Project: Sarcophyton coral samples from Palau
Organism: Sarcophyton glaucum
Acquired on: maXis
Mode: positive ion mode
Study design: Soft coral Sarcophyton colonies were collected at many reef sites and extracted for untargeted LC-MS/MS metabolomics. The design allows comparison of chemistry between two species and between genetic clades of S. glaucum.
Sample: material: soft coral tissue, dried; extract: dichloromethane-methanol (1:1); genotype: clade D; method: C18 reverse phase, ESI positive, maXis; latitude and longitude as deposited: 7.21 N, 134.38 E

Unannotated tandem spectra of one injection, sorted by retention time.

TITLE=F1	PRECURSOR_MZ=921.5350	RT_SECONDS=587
593.200=0.07,
625.220=1.00,
626.223=0.38,
627.219=0.36,
628.222=0.11,
642.224=0.09,
643.233=0.37,
644.232=0.16,
645.232=0.14,
646.232=0.05,
903.524=0.11,
904.530=0.06,
905.526=0.06,
921.538=0.11
$$$$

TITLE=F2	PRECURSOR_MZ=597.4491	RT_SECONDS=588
211.132=0.05,
325.204=0.14,
339.184=0.14,
339.279=0.06,
341.198=0.28,
342.200=0.07,
343.179=0.10,
343.215=0.17,
579.435=0.09,
580.441=0.05,
581.452=0.06,
594.425=0.11,
595.433=0.68,
597.448=1.00
$$$$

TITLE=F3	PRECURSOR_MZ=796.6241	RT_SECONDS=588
104.080=0.05,
124.976=0.01,
184.054=1.00,
185.058=0.07,
793.648=0.01,
794.600=0.01
$$$$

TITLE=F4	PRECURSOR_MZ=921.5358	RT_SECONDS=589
583.207=0.06,
593.190=0.07,
625.221=1.00,
626.224=0.37,
627.219=0.33,
628.222=0.11,
642.230=0.06,
643.232=0.41,
644.236=0.17,
645.232=0.16,
903.523=0.11,
904.527=0.07,
905.529=0.05,
921.540=0.09
$$$$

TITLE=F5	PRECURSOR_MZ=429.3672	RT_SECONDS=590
137.073=0.06,
149.073=0.12,
163.091=0.23,
165.071=1.00,
166.074=0.10,
167.050=0.07,
175.093=0.08,
176.065=0.05,
177.071=0.19,
191.089=0.19,
205.104=0.18,
219.121=0.10,
233.138=0.06,
429.368=0.15
$$$$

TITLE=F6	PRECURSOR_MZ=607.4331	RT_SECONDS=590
145.081=0.10,
296.319=0.14,
309.205=0.07,
339.183=0.21,
341.200=0.09,
352.386=0.08,
353.166=0.07,
355.179=0.14,
589.460=0.06,
604.456=0.30,
604.524=0.10,
605.463=0.38,
605.533=0.06,
607.435=1.00
$$$$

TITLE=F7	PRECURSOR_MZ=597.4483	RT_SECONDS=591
283.156=0.05,
289.165=0.18,
313.263=0.06,
325.204=0.05,
339.182=0.12,
341.200=0.15,
342.202=0.05,
343.215=0.06,
429.328=0.05,
579.438=0.07,
594.417=0.06,
594.461=0.05,
595.434=1.00,
597.448=0.89
$$$$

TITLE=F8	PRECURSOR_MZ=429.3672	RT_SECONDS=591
135.057=0.08,
149.075=0.11,
163.091=0.14,
165.071=1.00,
166.073=0.15,
173.078=0.05,
177.072=0.21,
191.088=0.21,
205.105=0.22,
219.119=0.06,
367.179=0.09,
427.205=0.08,
427.296=0.12,
429.371=0.11
$$$$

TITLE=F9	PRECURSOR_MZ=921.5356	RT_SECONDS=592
593.198=0.07,
625.220=1.00,
626.223=0.37,
627.221=0.38,
628.220=0.11,
642.225=0.10,
643.231=0.42,
644.234=0.19,
645.232=0.14,
646.235=0.06,
903.524=0.10,
904.527=0.07,
905.525=0.06,
921.533=0.11
$$$$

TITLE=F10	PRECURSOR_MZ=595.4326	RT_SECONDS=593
95.022=0.01,
119.060=0.01,
310.299=0.01,
337.169=0.01,
339.184=0.06,
340.188=0.02,
341.198=0.02,
343.219=0.01,
579.442=0.01,
592.454=0.01,
592.670=0.01,
593.417=0.03,
593.685=0.01,
595.433=1.00
$$$$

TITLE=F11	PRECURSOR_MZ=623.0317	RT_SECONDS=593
331.945=0.06,
351.951=0.04,
393.965=0.14,
413.973=0.12,
415.968=0.09,
455.983=0.13,
475.990=0.16,
477.985=0.33,
540.005=0.86,
541.004=0.07,
558.014=0.22,
621.443=0.04,
623.032=1.00
$$$$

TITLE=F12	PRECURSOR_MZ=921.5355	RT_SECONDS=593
593.193=0.05,
625.221=1.00,
626.225=0.39,
627.222=0.36,
628.225=0.09,
642.225=0.10,
643.231=0.40,
644.233=0.18,
645.231=0.13,
646.231=0.05,
903.525=0.12,
904.528=0.08,
905.527=0.07,
921.537=0.10
$$$$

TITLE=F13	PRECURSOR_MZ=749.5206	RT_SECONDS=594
184.054=0.19,
185.056=0.02,
325.204=0.04,
383.356=0.03,
428.363=0.02,
493.272=0.05,
497.305=0.13,
498.310=0.04,
581.450=0.05,
582.452=0.03,
689.499=0.02,
746.591=0.09,
747.564=0.06,
749.521=1.00
$$$$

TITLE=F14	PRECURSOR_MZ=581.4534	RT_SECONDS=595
95.056=0.01,
147.097=0.01,
159.096=0.01,
161.112=0.03,
169.085=0.01,
282.268=0.01,
307.195=0.02,
323.188=0.05,
325.204=1.00,
326.208=0.21,
327.214=0.03,
578.424=0.03,
579.437=0.07,
581.452=0.46
$$$$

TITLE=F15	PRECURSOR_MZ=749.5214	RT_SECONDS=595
184.054=0.07,
313.260=0.01,
341.199=0.01,
383.364=0.01,
475.322=0.01,
493.272=0.07,
494.278=0.02,
497.306=0.15,
498.309=0.04,
581.449=0.01,
746.595=0.02,
747.544=0.02,
747.594=0.02,
749.520=1.00
$$$$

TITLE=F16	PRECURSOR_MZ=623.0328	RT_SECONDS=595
289.931=0.05,
331.944=0.06,
351.951=0.07,
393.963=0.12,
413.970=0.08,
415.965=0.09,
455.983=0.15,
475.989=0.15,
477.984=0.31,
540.003=0.79,
541.007=0.08,
558.014=0.22,
621.451=0.05,
623.031=1.00
$$$$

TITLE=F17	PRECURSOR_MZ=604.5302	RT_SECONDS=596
121.076=0.32,
159.095=0.42,
161.112=0.35,
171.098=0.40,
173.113=0.33,
185.113=0.31,
197.114=0.36,
211.129=0.48,
227.163=0.66,
267.197=1.00,
285.211=0.43,
327.221=0.60,
503.368=0.39,
601.480=0.55
$$$$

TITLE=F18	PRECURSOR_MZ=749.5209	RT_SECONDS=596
184.054=0.03,
239.223=0.01,
243.069=0.01,
313.263=0.02,
314.266=0.01,
475.324=0.01,
493.273=0.07,
494.279=0.02,
497.306=0.17,
498.310=0.05,
499.309=0.01,
746.592=0.01,
747.596=0.01,
749.521=1.00
$$$$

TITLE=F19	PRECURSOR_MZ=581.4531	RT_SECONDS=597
109.074=0.05,
119.060=0.05,
133.078=0.05,
135.095=0.04,
275.185=0.05,
307.192=0.05,
323.188=0.14,
325.204=0.84,
326.208=0.23,
327.219=0.20,
328.223=0.05,
578.434=0.09,
579.436=0.47,
581.451=1.00
$$$$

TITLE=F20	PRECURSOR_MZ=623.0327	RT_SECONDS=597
331.944=0.08,
351.952=0.08,
393.965=0.20,
413.970=0.12,
415.966=0.13,
455.983=0.17,
475.989=0.19,
477.985=0.31,
540.004=0.82,
541.006=0.07,
558.017=0.24,
620.469=0.06,
621.453=0.05,
623.032=1.00
$$$$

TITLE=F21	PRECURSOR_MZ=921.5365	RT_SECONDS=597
593.191=0.07,
625.223=1.00,
626.224=0.39,
627.218=0.36,
628.222=0.11,
642.229=0.10,
643.232=0.43,
644.234=0.22,
645.232=0.17,
749.521=0.10,
750.521=0.12,
903.526=0.13,
905.529=0.07,
921.534=0.10
$$$$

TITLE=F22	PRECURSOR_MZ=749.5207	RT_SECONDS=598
147.092=0.01,
184.055=0.05,
313.265=0.02,
341.203=0.01,
493.273=0.10,
494.276=0.02,
497.305=0.18,
498.310=0.06,
499.314=0.01,
581.450=0.01,
689.499=0.01,
746.562=0.01,
747.561=0.02,
749.521=1.00
$$$$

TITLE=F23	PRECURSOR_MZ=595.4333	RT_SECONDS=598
283.156=0.01,
307.215=0.01,
321.173=0.01,
335.246=0.01,
339.184=0.03,
340.188=0.01,
341.199=0.01,
343.216=0.01,
577.419=0.02,
578.425=0.01,
593.453=0.05,
595.433=1.00
$$$$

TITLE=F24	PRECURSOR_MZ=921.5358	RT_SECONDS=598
583.210=0.05,
593.195=0.06,
625.221=1.00,
626.224=0.41,
627.222=0.34,
628.222=0.14,
642.228=0.12,
643.232=0.48,
644.236=0.23,
645.231=0.15,
646.233=0.06,
903.525=0.10,
904.527=0.07,
921.538=0.17
$$$$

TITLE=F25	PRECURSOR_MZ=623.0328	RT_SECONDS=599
331.946=0.07,
351.950=0.08,
355.180=0.12,
393.963=0.17,
413.971=0.12,
415.962=0.09,
455.981=0.15,
475.990=0.17,
477.986=0.32,
540.003=0.74,
541.007=0.12,
558.017=0.23,
620.470=0.07,
623.032=1.00
$$$$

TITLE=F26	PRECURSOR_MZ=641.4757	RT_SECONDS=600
262.239=0.02,
264.255=0.13,
280.251=0.05,
383.212=0.03,
385.229=0.02,
500.478=0.04,
502.494=0.17,
503.499=0.03,
518.487=0.04,
520.505=0.20,
581.452=0.14,
582.457=0.07,
639.460=0.09,
641.476=1.00
$$$$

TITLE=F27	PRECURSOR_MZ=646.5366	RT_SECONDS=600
264.255=0.84,
265.259=0.14,
280.251=0.28,
281.256=0.07,
500.481=0.11,
502.495=1.00,
503.500=0.27,
518.489=0.07,
519.493=0.08,
520.506=0.95,
521.510=0.28,
522.512=0.07,
643.486=0.23,
644.490=0.09
$$$$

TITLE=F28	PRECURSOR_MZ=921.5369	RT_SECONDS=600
593.195=0.07,
625.223=1.00,
626.225=0.39,
627.220=0.35,
628.221=0.13,
642.226=0.10,
643.232=0.43,
644.234=0.17,
645.231=0.17,
646.230=0.07,
903.531=0.09,
904.526=0.08,
905.530=0.05,
921.531=0.11
$$$$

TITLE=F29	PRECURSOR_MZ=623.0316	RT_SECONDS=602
331.942=0.08,
393.965=0.17,
413.969=0.11,
415.967=0.10,
455.985=0.16,
475.990=0.15,
477.986=0.30,
540.005=0.84,
541.008=0.06,
558.015=0.30,
619.468=0.07,
620.473=0.13,
621.458=0.08,
623.031=1.00
$$$$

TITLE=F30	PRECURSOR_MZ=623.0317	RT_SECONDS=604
262.239=0.07,
331.945=0.09,
393.964=0.15,
413.972=0.08,
415.965=0.09,
455.982=0.15,
475.990=0.14,
477.985=0.28,
540.004=0.87,
558.014=0.27,
619.473=0.08,
620.475=0.13,
621.471=0.09,
623.031=1.00
$$$$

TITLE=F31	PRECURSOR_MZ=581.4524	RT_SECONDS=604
107.059=0.13,
119.061=0.09,
133.077=0.09,
145.080=0.06,
147.094=0.07,
157.080=0.09,
295.193=0.06,
323.188=0.39,
324.190=0.11,
325.202=0.86,
326.208=0.19,
327.218=0.42,
579.436=0.88,
581.452=1.00
$$$$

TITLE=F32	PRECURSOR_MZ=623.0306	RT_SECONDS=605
262.239=0.07,
331.944=0.07,
351.949=0.07,
393.966=0.14,
413.971=0.10,
415.968=0.11,
455.983=0.12,
457.985=0.06,
475.990=0.15,
477.986=0.26,
540.004=0.92,
541.003=0.10,
558.015=0.28,
623.031=1.00
$$$$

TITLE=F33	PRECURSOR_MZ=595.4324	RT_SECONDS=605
283.157=0.03,
337.170=0.04,
339.182=0.09,
340.185=0.02,
341.197=0.09,
343.211=0.04,
531.437=0.06,
579.440=0.05,
592.478=0.08,
592.675=0.05,
593.290=0.02,
593.418=0.35,
593.666=0.03,
595.432=1.00
$$$$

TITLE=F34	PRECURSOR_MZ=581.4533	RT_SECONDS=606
107.059=0.08,
121.077=0.05,
133.077=0.06,
145.077=0.05,
157.080=0.05,
159.096=0.04,
267.197=0.04,
323.187=0.49,
324.191=0.12,
325.204=0.54,
326.206=0.13,
327.217=0.07,
579.438=1.00,
581.451=0.54
$$$$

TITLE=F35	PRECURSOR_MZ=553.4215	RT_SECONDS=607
81.040=0.06,
296.323=0.11,
297.169=0.06,
300.279=0.05,
518.490=0.10,
519.490=0.05,
536.505=0.12,
537.508=0.07,
550.628=0.72,
551.315=0.06,
551.354=0.07,
551.410=0.07,
551.632=0.33,
553.422=1.00
$$$$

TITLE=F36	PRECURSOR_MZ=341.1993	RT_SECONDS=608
149.074=0.04,
179.963=0.03,
181.063=0.04,
191.978=0.04,
197.105=0.05,
281.090=0.03,
285.208=0.03,
339.177=0.08,
341.200=1.00
$$$$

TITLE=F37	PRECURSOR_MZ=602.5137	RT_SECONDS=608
147.094=0.28,
153.034=0.09,
161.075=0.09,
161.109=0.19,
315.183=0.30,
343.217=0.21,
345.233=0.14,
347.215=0.42,
348.220=0.09,
531.434=0.16,
539.450=0.11,
551.443=0.09,
599.462=1.00,
600.468=0.51
$$$$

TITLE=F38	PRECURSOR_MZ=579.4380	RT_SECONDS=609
107.058=0.05,
133.077=0.05,
186.129=0.05,
323.187=0.33,
324.189=0.07,
325.204=0.60,
326.210=0.12,
327.221=0.11,
576.399=0.09,
576.496=0.32,
577.375=0.12,
577.439=0.19,
577.500=0.18,
579.438=1.00
$$$$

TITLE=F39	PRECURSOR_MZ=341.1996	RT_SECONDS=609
105.044=0.03,
107.057=0.04,
121.073=0.05,
131.059=0.06,
135.056=0.05,
149.074=0.04,
155.062=0.05,
161.073=0.05,
175.089=0.05,
183.041=0.05,
221.096=0.03,
339.185=0.18,
341.199=1.00
$$$$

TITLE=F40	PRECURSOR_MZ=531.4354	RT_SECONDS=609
163.053=0.01,
275.147=0.01,
391.307=0.02,
392.310=0.01,
405.327=0.02,
407.310=0.02,
408.304=0.01,
409.329=0.01,
417.323=0.01,
511.407=0.02,
528.412=0.02,
529.261=0.01,
529.421=0.71,
531.435=1.00
$$$$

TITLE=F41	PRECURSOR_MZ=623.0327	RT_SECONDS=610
331.944=0.14,
339.183=0.17,
351.951=0.08,
393.963=0.18,
413.969=0.15,
415.965=0.10,
455.981=0.20,
475.990=0.24,
477.987=0.36,
540.005=0.90,
541.009=0.09,
558.015=0.28,
621.448=0.30,
623.032=1.00
$$$$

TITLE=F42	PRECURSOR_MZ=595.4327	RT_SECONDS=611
133.076=0.01,
165.070=0.01,
283.155=0.03,
325.206=0.01,
335.244=0.01,
339.184=0.03,
341.197=0.01,
499.369=0.01,
531.442=0.01,
592.440=0.04,
592.673=0.01,
593.424=0.03,
593.448=0.04,
595.432=1.00
$$$$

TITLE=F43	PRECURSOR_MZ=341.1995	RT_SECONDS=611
119.060=0.05,
149.073=0.05,
225.149=0.03,
339.180=0.12,
341.200=1.00
$$$$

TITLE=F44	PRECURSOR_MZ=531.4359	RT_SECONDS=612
107.058=0.01,
163.128=0.01,
245.212=0.01,
250.238=0.03,
256.249=0.01,
262.240=0.22,
280.249=0.04,
283.250=0.01,
363.173=0.01,
403.313=0.02,
407.310=0.01,
528.414=0.03,
529.417=0.19,
531.435=1.00
$$$$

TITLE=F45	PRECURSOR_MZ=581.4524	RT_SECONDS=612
175.128=0.03,
262.240=0.04,
275.185=0.05,
323.189=0.17,
324.192=0.04,
325.203=0.48,
326.206=0.11,
327.220=0.53,
328.223=0.10,
329.229=0.03,
578.423=0.03,
579.324=0.03,
579.437=1.00,
581.451=0.86
$$$$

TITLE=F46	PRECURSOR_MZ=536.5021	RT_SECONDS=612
94.037=0.03,
119.060=0.01,
245.211=0.01,
250.239=0.08,
251.242=0.02,
256.249=0.04,
262.239=1.00,
263.242=0.20,
264.249=0.02,
280.251=0.17,
281.253=0.03,
500.480=0.01,
518.491=0.02,
519.494=0.01
$$$$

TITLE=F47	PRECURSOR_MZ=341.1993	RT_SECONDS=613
93.042=0.05,
97.055=0.04,
119.062=0.06,
149.075=0.04,
175.097=0.03,
298.263=0.04,
339.185=0.11,
341.198=1.00
$$$$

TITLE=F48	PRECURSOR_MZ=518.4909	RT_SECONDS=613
83.056=0.01,
93.043=0.02,
94.037=0.03,
122.072=0.02,
133.077=0.02,
147.093=0.01,
245.214=0.02,
250.238=0.08,
256.250=0.04,
262.240=1.00,
263.243=0.21,
264.247=0.03,
280.252=0.17,
281.253=0.02
$$$$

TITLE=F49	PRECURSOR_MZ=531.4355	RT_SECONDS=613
93.040=0.02,
94.038=0.03,
121.076=0.02,
149.112=0.02,
193.180=0.02,
245.210=0.02,
250.241=0.07,
256.252=0.03,
262.239=1.00,
280.251=0.20,
500.486=0.02,
528.464=0.02,
529.420=0.55,
531.437=0.81
$$$$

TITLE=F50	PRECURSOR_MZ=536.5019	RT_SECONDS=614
93.042=0.02,
94.037=0.04,
95.057=0.02,
219.196=0.01,
245.213=0.02,
250.239=0.08,
251.243=0.02,
256.250=0.04,
262.239=1.00,
263.243=0.23,
264.248=0.02,
280.251=0.17,
281.256=0.04,
518.489=0.03
$$$$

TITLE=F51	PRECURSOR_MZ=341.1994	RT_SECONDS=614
119.059=0.04,
135.056=0.03,
173.115=0.04,
183.043=0.04,
203.090=0.04,
211.129=0.04,
255.102=0.04,
297.322=0.03,
339.179=0.11,
341.198=1.00
$$$$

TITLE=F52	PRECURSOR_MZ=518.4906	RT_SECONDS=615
79.024=0.03,
94.037=0.03,
109.076=0.03,
135.094=0.03,
250.239=0.06,
256.250=0.04,
262.239=1.00,
263.240=0.16,
264.242=0.02,
280.255=0.20,
500.480=0.03,
515.358=0.09,
515.415=0.03,
516.426=0.02
$$$$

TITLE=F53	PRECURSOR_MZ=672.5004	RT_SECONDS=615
150.067=0.03,
218.135=0.06,
352.252=0.40,
353.256=0.10,
416.253=1.00,
417.256=0.31,
418.255=0.08,
608.502=0.17,
609.508=0.09,
669.502=0.05,
669.578=0.06,
670.513=0.05,
670.585=0.04,
672.501=0.76
$$$$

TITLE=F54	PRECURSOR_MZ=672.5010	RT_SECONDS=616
218.136=0.04,
352.252=0.42,
353.256=0.10,
416.253=0.81,
417.254=0.18,
418.255=0.06,
608.502=0.26,
609.505=0.10,
669.467=0.04,
669.544=0.04,
669.582=0.05,
670.505=0.03,
670.585=0.03,
672.501=1.00
$$$$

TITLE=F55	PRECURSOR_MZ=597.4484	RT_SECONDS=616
313.200=0.02,
339.184=0.02,
341.201=0.28,
342.200=0.07,
343.214=0.11,
344.216=0.01,
499.380=0.02,
529.408=0.01,
531.435=0.01,
579.437=0.02,
595.318=0.01,
595.435=0.23,
595.543=0.01,
597.449=1.00
$$$$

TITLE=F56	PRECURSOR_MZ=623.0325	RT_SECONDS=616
331.947=0.09,
393.964=0.19,
413.970=0.10,
415.969=0.10,
455.982=0.13,
457.977=0.06,
475.992=0.14,
477.986=0.24,
540.004=0.75,
541.004=0.08,
558.015=0.23,
621.447=0.11,
621.492=0.06,
623.032=1.00
$$$$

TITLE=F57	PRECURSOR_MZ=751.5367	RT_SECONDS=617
239.221=0.01,
311.245=0.01,
313.260=0.01,
361.266=0.02,
392.288=0.01,
495.289=0.07,
496.298=0.02,
497.304=0.14,
498.309=0.04,
499.312=0.01,
581.447=0.01,
748.541=0.01,
749.581=0.01,
751.536=1.00
$$$$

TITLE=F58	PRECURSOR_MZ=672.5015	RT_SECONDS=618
218.133=0.06,
284.188=0.06,
352.253=0.41,
353.254=0.12,
416.254=0.89,
417.258=0.21,
418.250=0.07,
608.499=0.35,
609.505=0.14,
669.521=0.07,
669.583=0.06,
670.511=0.05,
670.552=0.05,
672.501=1.00
$$$$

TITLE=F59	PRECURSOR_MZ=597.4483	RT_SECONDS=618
313.202=0.04,
339.184=0.07,
339.223=0.04,
341.199=0.30,
342.202=0.12,
343.215=0.15,
529.419=0.04,
531.441=0.06,
537.427=0.04,
594.450=0.04,
594.546=0.05,
595.432=0.47,
595.540=0.04,
597.450=1.00
$$$$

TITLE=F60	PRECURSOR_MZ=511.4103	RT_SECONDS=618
237.091=0.05,
254.233=0.23,
256.252=0.05,
282.268=0.16,
283.255=0.13,
284.253=0.05,
299.293=0.06,
341.201=0.16,
357.380=0.04,
451.267=0.04,
508.577=0.29,
509.386=0.09,
509.588=0.11,
511.408=1.00
$$$$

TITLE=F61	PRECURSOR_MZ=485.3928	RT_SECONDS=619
91.026=0.02,
123.056=0.02,
147.092=0.02,
158.187=0.02,
169.066=0.02,
195.080=0.03,
325.204=0.02,
328.355=0.04,
351.174=0.02,
369.203=0.02,
404.335=0.02,
483.232=0.03,
483.278=0.02,
485.392=1.00
$$$$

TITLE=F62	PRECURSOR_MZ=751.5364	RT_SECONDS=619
184.052=0.03,
361.265=0.06,
475.323=0.03,
495.291=0.05,
496.284=0.03,
497.305=0.18,
498.305=0.04,
579.442=0.04,
580.438=0.13,
581.453=0.13,
582.460=0.05,
748.559=0.04,
749.538=0.06,
751.536=1.00
$$$$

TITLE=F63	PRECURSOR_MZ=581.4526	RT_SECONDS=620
107.060=0.02,
121.077=0.03,
145.077=0.02,
301.204=0.02,
323.188=0.12,
324.194=0.02,
325.203=0.11,
326.206=0.02,
327.219=0.13,
328.222=0.04,
329.235=0.02,
578.427=0.04,
579.436=1.00,
581.452=0.78
$$$$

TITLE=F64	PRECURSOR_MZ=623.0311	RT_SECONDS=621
331.946=0.11,
367.215=0.13,
393.964=0.20,
413.970=0.14,
415.964=0.11,
455.983=0.15,
475.990=0.14,
477.986=0.31,
540.004=0.80,
541.003=0.11,
558.016=0.29,
621.453=0.13,
621.475=0.14,
623.032=1.00
$$$$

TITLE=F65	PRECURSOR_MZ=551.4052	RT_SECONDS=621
109.073=0.09,
123.017=0.10,
123.089=0.10,
187.131=0.10,
237.093=0.14,
254.238=0.13,
284.286=0.09,
296.320=0.41,
297.169=0.12,
298.337=0.18,
299.056=0.14,
549.326=0.15,
549.406=0.10,
551.405=1.00
$$$$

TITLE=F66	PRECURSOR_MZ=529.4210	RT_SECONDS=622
147.092=0.02,
198.105=0.02,
212.147=0.03,
277.166=0.02,
416.319=0.02,
513.353=0.02,
527.406=0.04,
529.421=1.00
$$$$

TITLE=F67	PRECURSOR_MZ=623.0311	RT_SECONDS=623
307.192=0.11,
331.943=0.10,
393.964=0.21,
413.969=0.11,
415.966=0.13,
455.981=0.14,
475.989=0.22,
477.984=0.31,
540.006=0.97,
541.007=0.13,
558.014=0.26,
563.443=0.18,
621.480=0.12,
623.032=1.00
$$$$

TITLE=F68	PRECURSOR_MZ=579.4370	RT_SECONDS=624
105.045=0.02,
121.074=0.02,
133.077=0.02,
135.094=0.01,
147.094=0.01,
157.079=0.02,
321.178=0.01,
323.188=0.08,
325.200=0.04,
327.220=0.02,
576.490=0.02,
577.422=0.29,
577.483=0.02,
579.438=1.00
$$$$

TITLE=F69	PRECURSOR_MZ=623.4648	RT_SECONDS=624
367.220=0.09,
393.964=0.15,
413.974=0.08,
415.966=0.10,
455.985=0.13,
475.988=0.14,
477.985=0.18,
540.003=0.66,
558.015=0.20,
563.442=0.19,
564.443=0.09,
620.527=0.08,
621.484=0.18,
623.464=1.00
$$$$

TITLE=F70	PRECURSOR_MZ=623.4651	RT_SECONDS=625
84.998=0.05,
367.216=0.12,
393.964=0.09,
413.973=0.07,
455.980=0.07,
475.989=0.11,
477.987=0.13,
540.005=0.44,
558.013=0.13,
563.445=0.09,
620.530=0.07,
621.442=0.05,
621.477=0.06,
623.465=1.00
$$$$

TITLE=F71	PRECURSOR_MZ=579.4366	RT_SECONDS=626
109.076=0.02,
145.077=0.02,
149.073=0.03,
161.073=0.03,
175.092=0.02,
320.247=0.02,
321.170=0.03,
323.187=0.18,
324.189=0.04,
325.203=0.10,
327.222=0.03,
576.490=0.03,
577.422=1.00,
579.435=0.92
$$$$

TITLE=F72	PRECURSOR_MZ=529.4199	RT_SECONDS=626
181.067=0.01,
193.105=0.01,
256.249=0.01,
276.253=0.02,
277.163=0.02,
283.253=0.02,
377.293=0.01,
403.309=0.01,
417.327=0.01,
443.330=0.01,
490.466=0.01,
526.421=0.01,
527.404=0.02,
529.420=1.00
$$$$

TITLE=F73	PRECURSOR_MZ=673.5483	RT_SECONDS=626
147.095=0.02,
149.109=0.02,
159.098=0.03,
161.111=0.02,
175.129=0.02,
201.147=0.02,
381.347=0.05,
417.305=0.21,
418.306=0.06,
670.549=0.03,
671.478=0.03,
671.555=0.05,
671.606=0.02,
673.543=1.00
$$$$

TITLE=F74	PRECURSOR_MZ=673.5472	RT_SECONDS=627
147.095=0.04,
159.092=0.02,
161.113=0.04,
354.267=0.03,
375.243=0.03,
381.341=0.05,
417.302=0.21,
418.270=0.02,
418.307=0.05,
610.510=0.03,
670.560=0.05,
671.526=0.06,
671.587=0.03,
673.543=1.00
$$$$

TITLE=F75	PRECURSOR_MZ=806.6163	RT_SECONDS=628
184.054=0.01,
803.611=0.01,
804.591=0.01,
804.631=0.01,
806.615=1.00
$$$$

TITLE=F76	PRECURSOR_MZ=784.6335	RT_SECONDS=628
247.226=0.05,
259.229=0.21,
276.256=1.00,
277.259=0.28,
294.267=0.15,
328.311=0.21,
424.372=0.16,
586.555=0.36,
587.559=0.19,
588.567=0.08,
604.566=0.22,
605.570=0.10,
766.620=0.13,
767.622=0.08
$$$$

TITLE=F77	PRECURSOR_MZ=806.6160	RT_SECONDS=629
184.053=0.01,
803.621=0.01,
806.616=1.00
$$$$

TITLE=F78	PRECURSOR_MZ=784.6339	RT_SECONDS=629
259.228=0.16,
276.256=1.00,
277.259=0.21,
294.267=0.10,
328.311=0.18,
394.359=0.05,
424.373=0.16,
586.555=0.34,
587.557=0.13,
588.570=0.10,
604.564=0.18,
605.567=0.08,
766.623=0.09,
767.621=0.07
$$$$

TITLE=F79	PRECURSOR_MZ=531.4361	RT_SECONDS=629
95.057=0.09,
107.057=0.06,
133.078=0.05,
177.108=0.06,
277.168=0.07,
294.234=0.06,
405.348=0.06,
429.328=1.00,
430.335=0.20,
431.328=0.06,
490.458=0.11,
529.219=0.07,
529.419=0.44,
531.436=0.95
$$$$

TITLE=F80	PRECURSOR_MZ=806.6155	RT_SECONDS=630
184.052=0.01,
496.326=0.01,
738.570=0.02,
739.576=0.01,
803.624=0.01,
804.620=0.01,
806.616=1.00
$$$$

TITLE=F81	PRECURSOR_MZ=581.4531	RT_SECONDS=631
123.092=0.01,
148.028=0.01,
282.270=0.01,
323.192=0.02,
324.190=0.01,
325.204=0.25,
326.207=0.07,
327.219=0.03,
577.420=0.01,
578.425=0.09,
579.435=0.13,
581.453=1.00
$$$$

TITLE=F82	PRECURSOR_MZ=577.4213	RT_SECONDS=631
105.043=0.02,
121.076=0.02,
137.110=0.02,
139.052=0.03,
296.320=0.02,
303.219=0.02,
321.179=0.02,
323.190=0.08,
325.204=0.33,
326.203=0.02,
339.183=0.05,
575.368=0.02,
575.461=0.06,
577.422=1.00
$$$$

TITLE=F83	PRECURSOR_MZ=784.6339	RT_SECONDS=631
259.228=0.14,
276.256=1.00,
277.258=0.30,
328.310=0.25,
375.242=0.18,
424.371=0.14,
586.557=0.30,
587.558=0.18,
588.569=0.11,
604.562=0.16,
605.573=0.08,
766.625=0.10,
781.601=0.08,
784.638=0.13
$$$$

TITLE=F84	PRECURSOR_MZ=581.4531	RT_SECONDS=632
145.079=0.01,
279.104=0.01,
282.264=0.01,
323.190=0.04,
325.204=0.23,
326.208=0.05,
327.186=0.01,
327.217=0.03,
471.376=0.01,
578.429=0.03,
578.588=0.01,
579.437=0.15,
579.546=0.01,
581.453=1.00
$$$$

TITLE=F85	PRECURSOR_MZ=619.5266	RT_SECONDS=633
363.280=0.48,
364.282=0.11,
393.964=0.10,
413.968=0.09,
455.983=0.08,
475.987=0.11,
477.983=0.17,
540.004=0.50,
558.021=0.20,
560.501=0.13,
563.440=0.05,
616.489=0.09,
617.494=0.12,
619.526=1.00
$$$$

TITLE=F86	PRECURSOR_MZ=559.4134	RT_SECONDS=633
135.095=0.24,
145.077=0.13,
161.117=0.12,
187.131=0.10,
301.205=0.14,
302.266=0.15,
303.183=0.90,
304.183=0.14,
305.196=0.10,
341.203=0.10,
347.250=0.16,
556.439=0.21,
557.342=0.12,
557.449=1.00
$$$$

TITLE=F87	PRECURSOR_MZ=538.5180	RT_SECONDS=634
252.255=0.10,
253.260=0.02,
256.250=0.01,
264.255=1.00,
265.258=0.21,
266.261=0.02,
282.267=0.18,
283.271=0.04,
520.504=0.02,
536.608=0.01
$$$$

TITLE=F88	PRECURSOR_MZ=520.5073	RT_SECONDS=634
169.065=0.01,
252.255=0.11,
253.257=0.02,
264.256=1.00,
265.259=0.22,
266.265=0.02,
282.267=0.13,
283.271=0.03,
518.457=0.02,
520.508=0.03
$$$$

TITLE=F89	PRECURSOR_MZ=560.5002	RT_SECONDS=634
123.058=0.01,
147.092=0.01,
157.083=0.01,
173.109=0.01,
175.128=0.01,
301.093=0.01,
301.223=0.01,
303.184=0.02,
435.341=0.01,
513.400=0.01,
557.451=0.04,
558.458=0.04,
558.531=0.02,
560.500=1.00
$$$$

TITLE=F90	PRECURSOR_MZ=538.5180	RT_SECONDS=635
82.036=0.01,
252.254=0.10,
253.258=0.03,
256.249=0.03,
264.256=1.00,
265.259=0.24,
266.262=0.01,
282.267=0.15,
283.272=0.03,
502.500=0.01,
520.507=0.02,
536.608=0.02
$$$$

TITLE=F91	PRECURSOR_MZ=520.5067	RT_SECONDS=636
149.110=0.04,
252.254=0.09,
264.255=1.00,
265.257=0.24,
268.283=0.04,
282.268=0.17,
283.273=0.04,
287.103=0.03,
476.283=0.04,
501.485=0.04,
517.279=0.04,
517.360=0.09,
518.452=0.05,
518.495=0.04
$$$$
